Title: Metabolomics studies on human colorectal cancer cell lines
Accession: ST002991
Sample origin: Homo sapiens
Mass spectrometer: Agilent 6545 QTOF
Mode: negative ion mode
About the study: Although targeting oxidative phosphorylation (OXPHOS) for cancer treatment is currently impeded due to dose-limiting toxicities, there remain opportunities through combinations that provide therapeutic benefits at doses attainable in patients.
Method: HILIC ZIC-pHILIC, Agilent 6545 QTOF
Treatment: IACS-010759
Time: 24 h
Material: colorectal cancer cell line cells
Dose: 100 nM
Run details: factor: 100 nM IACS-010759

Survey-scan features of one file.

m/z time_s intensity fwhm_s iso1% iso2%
220.887 1204 1.0e4 138 - -
61.003 1228 1.8e4 116 - -
60.994 1233 3.5e4 116 - -
160.965 1235 1.3e4 97 - -
154.915 1244 1.2e4 74 - -
116.959 1247 1.5e4 106 - -
236.860 1251 2.0e4 79 - -
160.949 1255 2.4e4 98 - -
174.957 1349 1.4e4 41 - -
292.891 1374 1.6e4 124 - -
352.076 1375 1.2e4 111 26 -
154.947 1391 1.1e5 159 - -
136.937 1391 3.0e4 151 - -
172.958 1393 2.0e5 157 - -
198.954 1394 1.2e4 567 - -
136.951 1394 1.5e4 150 - -
174.957 1398 1.7e4 114 - -
155.947 1399 1.3e4 150 - -
232.924 1403 5.7e4 145 - -
232.943 1403 2.8e4 143 - -
172.973 1404 9.6e4 156 12 -
173.957 1408 2.3e4 149 - -
154.962 1410 5.9e4 160 - -
350.860 1444 1.1e4 57 - -
196.905 1450 2.5e4 64 13 -
272.882 1452 6.3e4 68 - -
99.926 1453 2.2e4 60 - -
99.938 1453 1.1e4 61 - -
116.928 1454 1.3e5 58 - -
116.941 1454 6.1e4 57 12 -
192.911 1454 1.7e4 62 - -
196.921 1454 1.3e4 17 - -
195.905 1456 5.1e4 64 - -
176.912 1456 2.0e4 60 - -
273.883 1456 1.4e4 70 - -
194.922 1457 1.6e5 62 16 -
176.895 1457 3.8e4 64 19 -
272.903 1457 3.2e4 64 - -
194.905 1458 3.1e5 66 - -
117.928 1459 1.5e4 54 - -
196.921 1461 1.2e4 7 - -
198.956 1469 1.0e4 18 - -
196.921 1472 9.9e3 4 - -
249.993 1477 1.1e4 54 - -
435.106 1539 1.2e4 4 - -
328.924 1552 2.4e4 156 - -
328.944 1554 1.3e4 148 17 -
484.904 1559 3.9e4 30 - -
191.019 1561 1.0e4 154 - -
388.912 1564 1.1e4 71 - -
435.106 1567 1.4e4 5 - -
435.105 1579 1.5e4 7 - -
388.912 1581 1.3e4 19 - -
408.902 1594 4.6e4 177 - -
484.903 1599 5.0e4 60 - -
388.912 1600 1.4e4 59 - -
588.853 1600 1.1e4 126 - -
435.105 1611 1.6e4 7 - -
198.955 1611 1.1e4 54 - -
435.106 1621 1.7e4 6 - -
252.034 1623 1.6e4 191 - -
252.014 1628 3.0e4 191 - -
388.890 1633 2.8e4 161 - -
466.867 1634 1.4e4 136 - -
484.903 1634 5.3e4 25 - -
485.879 1634 2.6e4 146 - -
484.878 1637 1.0e5 154 - -
435.106 1638 1.8e4 5 26 -
486.878 1640 2.4e4 145 - -
406.901 1640 2.7e5 178 - -
435.083 1642 3.5e4 195 - -
406.923 1644 1.4e5 176 - -
562.857 1647 2.8e4 126 33 -
407.903 1650 5.4e4 179 - -
435.106 1657 1.9e4 11 - -
239.139 1663 1.7e4 139 - -
411.089 1664 2.4e4 68 - -
411.111 1668 1.2e4 6 - -
237.143 1676 2.5e4 103 - -
237.124 1676 4.9e4 99 - -
174.957 1708 2.0e4 52 - -
173.957 1710 2.7e4 51 - -
154.947 1711 1.3e5 55 - -
136.951 1712 1.6e4 52 - -
156.946 1712 1.1e4 51 - -
172.973 1715 1.2e5 53 - -
172.958 1716 2.4e5 53 - -
154.962 1717 6.7e4 53 - -
173.974 1717 1.4e4 51 - -
136.937 1717 3.3e4 53 - -
155.947 1717 1.5e4 54 - -
116.928 1722 1.7e4 4 - -
194.905 1722 1.1e5 4 - -
406.900 1722 6.9e4 4 23 16
144.045 1722 6.9e4 4 11 -
188.035 1722 6.6e4 4 - -
194.922 1722 5.3e4 4 16 -
484.879 1722 5.0e4 5 27 19
272.882 1722 3.6e4 5 25 -
188.051 1722 3.3e4 3 - -
